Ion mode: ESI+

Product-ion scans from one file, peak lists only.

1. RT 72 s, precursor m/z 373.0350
strong (>30%): 123.054 59.063
medium (5-30%): 371.216 359.138 309.044 204.127 182.083 152.070 149.020 133.087 129.055 89.060 46.069 45.036

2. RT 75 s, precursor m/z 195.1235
strong (>30%): 114.091 72.084
medium (5-30%): 131.118 115.094 72.046 43.023
weak (<5%): 173.127 113.108 98.977 73.087 73.051 60.048 55.057

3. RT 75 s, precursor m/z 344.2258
strong (>30%): 186.078 168.066 152.071 150.055
medium (5-30%): 173.131 169.066 134.060 133.085 122.062 98.986 89.060 59.064 46.068
weak (<5%): 187.075

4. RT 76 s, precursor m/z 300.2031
strong (>30%): 186.077 168.064 152.071 150.053
medium (5-30%): 173.131 169.070 153.075 134.060 122.061 114.089 98.984 89.061 59.063 46.067

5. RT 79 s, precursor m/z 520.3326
strong (>30%): 282.051 281.052
medium (5-30%): 504.115 503.114 415.040 326.977 326.962 299.064 283.052 221.085 149.044 147.066 133.083 89.061

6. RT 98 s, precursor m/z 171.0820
strong (>30%): 134.060
medium (5-30%): 152.069 135.065 124.076 106.066 79.056 77.039
weak (<5%): 153.073 96.082 94.066 81.059 80.051

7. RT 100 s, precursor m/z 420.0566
strong (>30%): 170.082 152.073
medium (5-30%): 411.362 279.101 239.156 195.122 171.084 153.075 141.115 133.087 128.957 89.060 59.063 45.039

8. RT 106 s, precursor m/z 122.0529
strong (>30%): 94.040 67.030
medium (5-30%): 122.056 52.022
weak (<5%): 95.043 73.047 42.040 40.022

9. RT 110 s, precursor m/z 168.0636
strong (>30%): 144.044 134.060
medium (5-30%): 162.055 152.071 145.050 116.049 89.040
weak (<5%): 163.058 135.061 124.075 106.066 79.055 77.039

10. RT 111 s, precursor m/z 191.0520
strong (>30%): 144.044 134.060
medium (5-30%): 162.056 152.071 145.048 116.049 89.039
weak (<5%): 172.039 163.060 135.065 124.078 106.065 79.055 77.039

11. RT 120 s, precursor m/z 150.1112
strong (>30%): 134.060
medium (5-30%): 144.042 135.065 124.079 106.066 98.976 79.054 77.040
weak (<5%): 123.066 96.082 94.064 81.057 80.049 70.068

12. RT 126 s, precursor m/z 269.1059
strong (>30%): 136.062
weak (<5%): 137.066
